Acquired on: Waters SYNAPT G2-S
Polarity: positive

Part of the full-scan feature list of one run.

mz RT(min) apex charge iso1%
126.022 7.64 9.0e2 - -
248.094 7.64 8.2e2 - -
300.154 7.64 7.7e2 - -
312.155 7.64 7.5e2 - -
211.071 7.64 7.1e2 - -
212.105 7.64 6.4e2 - -
153.055 7.64 6.4e2 - -
288.082 7.64 5.1e2 - -
283.029 7.64 4.4e2 - -
255.064 7.66 1.7e3 - -
568.271 7.66 1.2e3 - -
328.080 7.66 9.0e2 - -
312.105 7.66 8.6e2 - -
258.098 7.66 8.4e2 - -
271.059 7.66 7.7e2 - -
171.077 7.66 7.5e2 - -
238.038 7.66 6.1e2 - -
268.131 7.66 4.6e2 - -
285.042 7.66 4.6e2 - -
272.122 7.66 4.2e2 - -
255.084 7.68 9.6e2 - -
109.076 7.68 4.3e2 - -
381.115 7.68 4.1e2 - -
270.099 7.70 9.4e2 - -
142.050 7.71 1.7e3 - -
266.032 7.71 1.4e3 - -
302.053 7.71 1.2e3 - -
270.104 7.71 7.1e2 - -
170.044 7.71 4.5e2 - -
455.110 7.71 4.2e2 - -
320.146 7.71 4.1e2 - -
143.031 7.73 5.7e2 - -
598.282 7.73 5.4e2 - -
413.238 7.75 1.9e3 1 21
360.129 7.75 1.0e3 - -
195.043 7.75 7.6e2 - -
231.085 7.75 7.3e2 - -
129.055 7.75 6.1e2 - -
197.139 7.75 5.7e2 - -
288.144 7.76 2.3e3 - -
213.076 7.76 1.4e3 - -
126.022 7.76 5.5e2 - -
247.129 7.76 5.5e2 - -
155.082 7.78 1.4e3 - -
292.101 7.78 7.0e2 - -
653.131 7.78 5.1e2 - -
231.097 7.80 2.2e3 1 13
319.161 7.80 1.5e3 - -
408.179 7.80 1.2e3 1 20
447.091 7.80 1.0e3 - -
166.035 7.80 6.6e2 - -
271.062 7.80 6.4e2 - -
185.029 7.80 5.0e2 - -
365.141 7.80 4.4e2 - -
177.123 7.80 4.2e2 - -
351.175 7.83 1.8e3 - -
192.102 7.83 1.7e3 1 21
196.060 7.83 1.5e3 - -
258.097 7.83 1.5e3 - -
276.108 7.83 5.8e2 - -
339.153 7.83 4.4e2 - -
179.071 7.84 1.5e3 - -
253.080 7.84 6.5e2 - -
197.081 7.84 5.2e2 - -
758.228 7.84 4.4e2 - -
157.061 7.86 2.3e3 1 13
410.166 7.86 1.1e3 - -
317.170 7.86 1.0e3 - -
213.087 7.86 9.3e2 - -
455.116 7.86 8.6e2 - -
194.118 7.86 5.7e2 - -
387.222 7.86 4.7e2 - -
313.139 7.88 1.4e3 - -
281.113 7.88 7.4e2 - -
352.182 7.88 6.7e2 - -
129.066 7.88 5.9e2 - -
439.141 7.88 5.5e2 - -
214.127 7.88 5.2e2 - -
272.114 7.88 4.5e2 - -
671.308 7.88 4.2e2 - -
302.134 7.90 8.3e2 - -
217.070 7.91 2.0e3 - -
542.256 7.91 7.2e2 1 32
115.039 7.91 7.0e2 - -
204.134 7.91 5.4e2 - -
180.102 7.91 5.4e2 - -
303.168 7.91 4.4e2 - -
110.072 7.93 1.6e3 - -
156.077 7.93 1.2e3 - -
164.082 7.93 7.4e2 - -
482.148 7.93 6.9e2 - -
328.186 7.93 5.4e2 - -
203.054 7.93 5.3e2 - -
181.108 7.93 5.2e2 - -
321.081 7.93 4.7e2 - -
163.060 7.93 4.3e2 - -
323.126 7.95 5.7e2 - -
311.123 7.96 1.5e3 - -
114.066 7.96 1.1e3 - -
137.060 7.96 1.0e3 - -
310.175 7.96 9.0e2 1 30
284.331 7.96 8.5e2 - -
141.102 7.96 6.0e2 - -
543.135 7.96 5.7e2 - -
309.144 7.96 5.6e2 - -
440.214 7.96 5.4e2 - -
503.079 7.96 4.8e2 - -
686.201 7.96 4.4e2 1 36
384.150 7.98 1.6e3 1 22
127.039 7.98 9.4e2 - -
527.156 7.98 8.4e2 - -
325.112 7.98 6.6e2 - -
134.045 7.98 5.8e2 - -
280.138 7.98 4.6e2 - -
347.072 8.00 1.1e3 - -
307.157 8.00 1.0e3 - -
333.165 8.00 9.1e2 - -
758.218 8.00 6.3e2 1 61
329.062 8.00 6.1e2 - -
295.129 8.00 4.7e2 - -
281.122 8.00 4.3e2 - -
211.073 8.00 4.3e2 - -
771.360 8.00 4.2e2 - -
223.119 8.02 1.8e3 - -
430.169 8.02 1.1e3 - -
237.135 8.02 1.1e3 - -
376.196 8.02 9.2e2 - -
370.135 8.02 8.6e2 - -
258.143 8.02 7.2e2 - -
122.072 8.02 5.7e2 - -
267.109 8.02 5.5e2 - -
386.069 8.02 4.8e2 - -
270.064 8.03 8.9e2 - -
491.079 8.03 7.5e2 - -
100.040 8.03 5.6e2 - -
355.073 8.05 1.3e3 - -
195.113 8.05 1.0e3 - -
475.107 8.05 6.6e2 - -
142.050 8.05 6.5e2 - -
140.034 8.05 6.2e2 - -
227.091 8.05 6.0e2 - -
281.110 8.05 5.0e2 - -
292.101 8.05 4.9e2 - -
240.086 8.05 4.5e2 - -
298.121 8.07 9.5e2 - -
304.151 8.07 8.9e2 - -
343.062 8.07 8.8e2 - -
323.161 8.07 8.6e2 - -
278.094 8.07 5.1e2 - -
546.220 8.07 4.5e2 - -
292.139 8.07 4.4e2 - -
165.055 8.10 1.9e3 - -
376.122 8.10 1.1e3 - -
154.050 8.10 7.8e2 - -
330.081 8.10 7.3e2 - -
397.052 8.10 7.0e2 - -
233.114 8.10 5.3e2 - -
381.077 8.10 5.0e2 - -
136.040 8.10 4.6e2 - -
342.118 8.11 1.8e3 - -
144.066 8.11 1.5e3 - -
138.055 8.11 9.2e2 - -
162.076 8.11 7.9e2 - -
217.020 8.11 6.7e2 - -
171.014 8.11 5.5e2 - -
813.372 8.11 5.3e2 - -
283.128 8.13 2.2e3 - -
166.086 8.13 1.1e3 - -
749.280 8.13 8.4e2 1 33
204.086 8.13 7.7e2 - -
253.154 8.13 7.6e2 - -
244.165 8.13 5.7e2 - -
242.102 8.13 5.4e2 - -
154.086 8.13 4.9e2 - -
249.108 8.13 4.9e2 - -
514.534 8.13 4.7e2 - -
623.123 8.13 4.4e2 1 54
453.235 8.15 1.4e3 1 23
330.118 8.15 1.4e3 - -
320.170 8.15 1.3e3 - -
313.114 8.15 8.3e2 - -
457.112 8.15 6.6e2 - -
268.135 8.15 5.8e2 - -
246.098 8.15 5.5e2 - -
655.276 8.16 1.2e3 - -
205.052 8.16 7.5e2 - -
268.131 8.16 6.5e2 - -
332.157 8.16 6.2e2 - -
232.140 8.16 5.1e2 - -
236.148 8.16 4.6e2 - -
391.026 8.18 2.3e3 - -
375.053 8.18 2.1e3 - -
141.018 8.18 1.3e3 - -
145.050 8.18 1.3e3 - -
127.039 8.18 7.4e2 - -
296.161 8.18 7.3e2 - -
353.069 8.18 7.2e2 - -
292.103 8.18 6.9e2 - -
112.076 8.18 6.8e2 - -
222.079 8.18 6.3e2 - -
